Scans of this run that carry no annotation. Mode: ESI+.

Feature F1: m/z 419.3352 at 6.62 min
strong (>30%): 95.081 96.088 97.098 107.086 109.098 110.097 110.867 111.114 113.129 124.118 147.113 163.072 163.143 165.127 171.133 179.183 189.165 200.952 215.756 236.986 243.255 245.184 274.075 274.863 291.249 299.276 307.103 318.193 328.156 331.256 341.321 359.178 366.338 373.926 382.314 410.792

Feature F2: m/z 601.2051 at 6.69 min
strong (>30%): 601.202
medium (5-30%): 89.056 91.054 102.065 111.045 123.055 134.085 135.111 165.084 174.100 191.114 233.075 263.135 269.128 271.164 283.262 305.176 306.090 312.224 317.214 339.253 344.078 375.191 381.085 381.122 443.269 459.128 479.154 509.421 562.279 562.406 567.377 582.314 584.442 586.437 599.397

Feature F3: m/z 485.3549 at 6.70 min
strong (>30%): 89.058 99.122 113.055 113.129 133.085 146.089 166.092 177.110 178.052 185.131 195.116 208.139 253.107 257.261 265.155 292.235 295.702 296.706 317.700 318.026 329.205 330.240 363.308 384.236 384.731 392.885 392.960 393.752 406.256 440.210 451.392 476.841 477.341 477.843 478.853 479.316

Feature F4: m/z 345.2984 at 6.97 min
strong (>30%): 106.085 109.101 111.079 121.096 123.117 125.132 127.108 141.089 141.112 148.122 151.141 155.144 163.075 163.146 164.995 212.026 219.209 220.176 235.181 237.221 240.242 245.223 251.229 273.217 279.230 281.244 282.245 283.154 299.254 300.275 311.249 324.181 325.274 327.015 329.264 343.263

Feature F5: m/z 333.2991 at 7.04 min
strong (>30%): 136.088 149.060 151.096 152.095 189.165 195.119 215.149 241.068 248.235 255.243 270.170 286.223 288.697 304.183 317.264 319.285 331.712 333.294
medium (5-30%): 133.080 155.176 214.188 297.299 301.271 316.316 331.303

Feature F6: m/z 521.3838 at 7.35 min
strong (>30%): 120.072 123.115 124.079 125.095 133.084 134.087 135.100 137.098 141.163 148.119 149.129 165.091 179.141 188.100 195.116 201.155 210.117 221.141 223.174 243.151 296.186 299.861 313.243 327.752 393.740 394.296 397.239 414.750 414.803 417.235 458.941 485.282 513.372 513.858 514.363 521.382

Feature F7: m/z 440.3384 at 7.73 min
strong (>30%): 85.103 97.065 97.079 99.118 113.059 121.101 131.086 133.085 134.103 144.075 151.093 155.099 166.107 177.118 178.113 184.888 208.125 210.111 230.151 232.121 252.175 261.133 318.200 318.698 327.731 329.185 335.259 343.319 405.375 422.450 431.816 432.263 432.335 432.826 434.305 434.813

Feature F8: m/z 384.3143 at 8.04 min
strong (>30%): 359.188 384.316
medium (5-30%): 141.086 161.093 163.108 163.143 165.120 172.992 175.135 178.979 187.144 201.020 202.016 205.073 215.039 263.236 265.242 267.214 268.073 276.150 296.833 301.244 315.193 320.224 323.337 324.174 327.224 336.294 360.181 363.209 366.372 367.267 368.216 369.297 382.201 382.341

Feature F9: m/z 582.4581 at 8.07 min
strong (>30%): 83.025 85.993 86.058 87.044 132.073 143.103 147.104 157.094 162.905 175.104 227.196 239.238 269.259 294.243 312.888 321.902 341.266 456.287 473.167 532.487 544.569 567.443 568.111 580.517 582.455
medium (5-30%): 102.063 165.854 184.894 205.141 265.184 285.275 312.256 369.212 375.130 407.315 523.930

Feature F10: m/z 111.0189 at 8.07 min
strong (>30%): 78.103 89.002 98.015 100.005 106.015 109.025 111.020

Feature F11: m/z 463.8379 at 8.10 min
strong (>30%): 83.076 91.075 115.109 143.072 145.108 173.153 185.126 185.148 191.020 214.159 223.017 232.197 243.180 273.707 281.197 289.251 297.300 327.246 330.295 333.823 351.284 369.266 371.230 429.235 436.764 438.240 443.303 445.251 449.385 450.383
medium (5-30%): 179.101 367.267 388.277 398.719 445.389

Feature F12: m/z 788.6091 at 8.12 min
strong (>30%): 133.084 167.116 177.109 283.264 603.550 620.210 651.929 660.831 788.604
medium (5-30%): 134.089 141.162 153.088 185.890 217.087 233.073 241.219 255.056 269.109 289.224 310.288 311.273 338.108 340.866 390.257 423.329 449.236 457.316 473.224 476.338 506.348 548.450 651.193 652.472 696.988 771.688 786.498

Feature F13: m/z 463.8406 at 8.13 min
strong (>30%): 81.031 85.101 97.100 115.113 117.042 118.094 120.983 127.077 167.180 173.153 174.158 175.138 184.885 191.182 226.944 231.199 239.149 244.183 273.267 297.277 316.390 349.264 351.351 407.327 426.377 427.358 429.153 445.371 447.382 449.383 450.381 453.837

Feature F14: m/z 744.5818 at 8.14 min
strong (>30%): 744.581
medium (5-30%): 89.060 101.093 105.012 115.109 115.129 117.089 133.085 167.105 173.154 175.138 177.109 209.121 231.192 232.067 233.170 249.207 250.882 264.880 283.261 296.272 313.306 356.778 377.300 384.342 427.314 449.240 471.245 472.878 485.375 550.705 555.399 618.374 674.448 727.548 729.574

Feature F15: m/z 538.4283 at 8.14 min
strong (>30%): 87.043 99.047 99.114 115.040 133.083 151.105 161.118 171.130 200.197 209.150 241.145 317.221 318.228 336.837 341.266 379.989 479.367 485.883 536.411 538.433
medium (5-30%): 97.100 111.043 125.133 134.089 163.072 185.150 199.164 217.078 225.216 257.194 294.771 321.256 325.188 362.293 476.303 520.514

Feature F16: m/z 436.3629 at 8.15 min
strong (>30%): 87.043 108.090 114.893 121.098 133.080 163.072 172.091 195.125 227.151 237.176 241.201 250.108 252.873 320.861 340.110 381.316 413.177 419.301 419.375 420.371 421.369 436.359
medium (5-30%): 256.987 265.122 325.148 348.265 371.148 372.781 377.297 384.108 388.848 390.956 391.349 397.306 399.409 421.735

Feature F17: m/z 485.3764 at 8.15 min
strong (>30%): 485.379
medium (5-30%): 113.059 123.049 130.159 136.118 153.088 161.098 171.998 177.111 184.891 187.122 195.105 201.152 203.916 216.923 221.154 231.174 332.241 334.804 360.924 370.734 381.339 384.170 438.793 439.306 449.367 465.407 466.407 467.391 482.379 483.292 483.383

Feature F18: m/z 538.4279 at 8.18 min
strong (>30%): 87.043 93.066 103.072 139.152 149.134 169.201 177.108 179.101 200.147 250.184 250.206 253.101 263.139 283.258 313.300 314.741 325.170 348.276 365.273 369.247 374.260 396.190 409.367 412.284 443.361 473.314 478.392 498.256 521.494 525.276 528.001 535.358 535.421 536.354 536.417 538.427

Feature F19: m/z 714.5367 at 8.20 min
strong (>30%): 117.053 117.091 127.146 133.090 177.116 198.796 199.133 205.113 209.927 227.240 228.889 278.838 301.143 315.093 315.224 337.158 343.189 355.147 421.294 462.739 487.277 499.255 511.343 551.363 583.355 583.874 598.437 617.538 646.139 714.540
medium (5-30%): 226.965 268.988 283.264 546.342 559.177 617.461

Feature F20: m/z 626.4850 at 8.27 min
strong (>30%): 626.479
medium (5-30%): 89.054 117.089 133.084 141.089 145.108 147.102 174.904 177.110 177.164 184.888 185.115 218.184 228.144 267.169 271.269 283.178 283.265 291.175 315.284 321.196 323.184 331.108 362.206 372.237 372.747 397.121 411.357 416.201 489.351 490.755 533.277 608.414 609.494 623.447 624.499

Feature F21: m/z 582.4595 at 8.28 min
strong (>30%): 87.041 133.087 226.872 248.176 275.262 323.935 582.455
medium (5-30%): 89.056 113.129 117.098 133.990 139.051 177.109 183.208 189.165 202.898 223.091 236.176 261.850 265.178 267.175 327.199 343.315 355.192 378.816 400.730 426.377 447.313 484.898 516.747 534.729 537.882 538.440 565.461 579.445 580.464

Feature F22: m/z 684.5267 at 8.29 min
strong (>30%): 283.177 326.970 684.531
medium (5-30%): 87.041 89.058 99.053 111.114 133.085 134.087 157.084 157.121 158.966 169.186 187.155 213.180 226.941 227.958 229.196 243.063 255.266 269.215 278.182 279.254 308.889 311.292 335.216 338.108 399.271 485.353 593.991 642.361 665.537 666.521 681.452 681.981 682.554

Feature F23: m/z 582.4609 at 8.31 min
strong (>30%): 85.100 88.048 107.969 131.068 133.088 141.164 147.080 181.102 205.144 209.118 211.241 213.252 243.134 286.863 299.294 311.315 347.353 435.157 493.418 541.105 565.478 576.930 580.402 582.462
medium (5-30%): 109.099 117.092 149.115 206.108 235.160 297.080 328.199 383.356 411.922 547.454 553.878 563.383

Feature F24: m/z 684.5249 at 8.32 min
strong (>30%): 684.519
medium (5-30%): 87.045 175.093 177.101 179.104 208.889 211.242 216.926 219.127 244.093 256.821 264.117 273.106 283.258 284.185 284.816 296.251 311.279 340.848 401.765 410.760 411.151 450.826 452.148 463.766 470.823 517.122 572.707 572.765 621.468 622.732 623.506 669.589 675.967 681.620 682.547

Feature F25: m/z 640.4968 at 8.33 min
strong (>30%): 640.498
medium (5-30%): 87.044 89.060 93.066 111.112 114.095 161.080 177.116 184.883 189.028 205.085 211.242 219.119 221.145 264.928 270.222 294.225 295.947 327.177 338.858 343.217 369.205 409.339 419.265 428.733 445.297 451.316 503.382 510.786 540.421 546.664 605.099 619.417 636.459 638.512 638.924

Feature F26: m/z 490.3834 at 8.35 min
strong (>30%): 115.110 173.154 174.158 185.132
medium (5-30%): 81.031 101.059 101.095 115.075 117.091 118.094 137.136 174.006 174.139 186.120 196.129 211.141 214.152 231.198 233.175 235.190 243.078 243.177 250.209 269.721 270.225 272.190 309.230 330.237 348.209 431.359 445.314 461.923 481.864 482.365 485.357 487.351

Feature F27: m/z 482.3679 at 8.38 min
strong (>30%): 81.069 90.976 97.061 115.072 115.117 117.088 133.083 173.150 173.168 178.925 187.073 193.147 209.114 215.173 231.190 234.176 239.146 256.162 282.275 289.236 291.221 300.168 349.256 357.289 367.263 378.306 379.331 381.273 462.876 463.398 464.392 465.390 480.345 480.387 480.434 482.371

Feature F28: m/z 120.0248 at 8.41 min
strong (>30%): 99.511 100.505 108.516 109.519 112.016 116.522
medium (5-30%): 90.976 99.737

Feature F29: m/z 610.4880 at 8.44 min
strong (>30%): 311.293 610.486
medium (5-30%): 123.117 133.085 137.129 171.143 221.148 263.232 299.074 312.295 313.291 313.877 314.339 329.236 329.266 340.231 341.185 355.282 356.290 415.264 454.349 466.364 503.872 505.422 521.434 564.558 574.587 592.446 594.456 594.494 606.943 607.433 608.109 608.392 608.432 608.519

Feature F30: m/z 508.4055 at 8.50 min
strong (>30%): 87.040 89.060 95.052 95.095 107.047 109.097 115.113 117.089 125.093 126.106 133.086 143.108 149.096 161.134 173.152 175.138 187.006 189.091 193.142 195.103 222.142 231.205 239.146 243.162 246.194 306.891 425.319 440.223 471.798 487.818 489.352 490.363 491.407 499.367 504.869 508.413

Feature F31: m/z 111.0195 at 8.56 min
strong (>30%): 110.071 111.018 111.091
medium (5-30%): 111.051

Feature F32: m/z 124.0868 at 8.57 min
strong (>30%): 123.088 124.087
medium (5-30%): 123.963 124.131

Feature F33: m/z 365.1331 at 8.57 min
strong (>30%): 223.136 347.278 365.137
medium (5-30%): 151.097 158.960 199.138 226.947 252.876 347.309 349.211 349.345 351.201

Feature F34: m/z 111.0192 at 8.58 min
strong (>30%): 88.005 89.000 92.007 97.010 100.013 101.032 109.016 111.016

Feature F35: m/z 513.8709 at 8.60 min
strong (>30%): 81.032 101.107 115.110 117.087 133.085 135.106 155.109 167.064 173.151 175.133 177.146 185.129 195.150 209.084 226.944 233.177 254.136 291.216 299.167 306.894 339.224 347.153 371.221 387.255 400.797 427.297 450.750 455.121 467.305 473.111 481.380 485.349 494.346 498.377 511.339 511.384

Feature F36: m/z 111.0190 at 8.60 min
strong (>30%): 88.003 97.010 98.005 98.962 100.016 100.132 101.022 109.015 111.020
medium (5-30%): 109.070

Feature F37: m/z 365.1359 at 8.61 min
strong (>30%): 82.942 107.968 117.085 145.096 172.110 186.077 252.880 254.019 298.864 303.314 334.310 344.178 349.360
medium (5-30%): 81.917 278.026

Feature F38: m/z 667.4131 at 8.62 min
strong (>30%): 96.051 127.106 177.111 189.012 216.923 260.113 306.894 313.163 485.274 599.420 600.432 612.515 621.392
medium (5-30%): 177.013 203.048 211.092 217.119 227.202 229.145 283.264 293.176 360.317 361.234 367.255 377.247 395.359 403.069 405.836 464.327 481.262 485.314 601.426 622.400 640.473 659.876 665.474

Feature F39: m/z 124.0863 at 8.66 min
strong (>30%): 124.085
medium (5-30%): 83.060

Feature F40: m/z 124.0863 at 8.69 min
strong (>30%): 74.961 124.085

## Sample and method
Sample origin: Homo sapiens
Mass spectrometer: maXis
Sample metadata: material: skin swab, Arm; treatment: personal products resumed; clinical group: healthy; time: week 8; method: C18 positive ESI, maXis Q-TOF
Dataset: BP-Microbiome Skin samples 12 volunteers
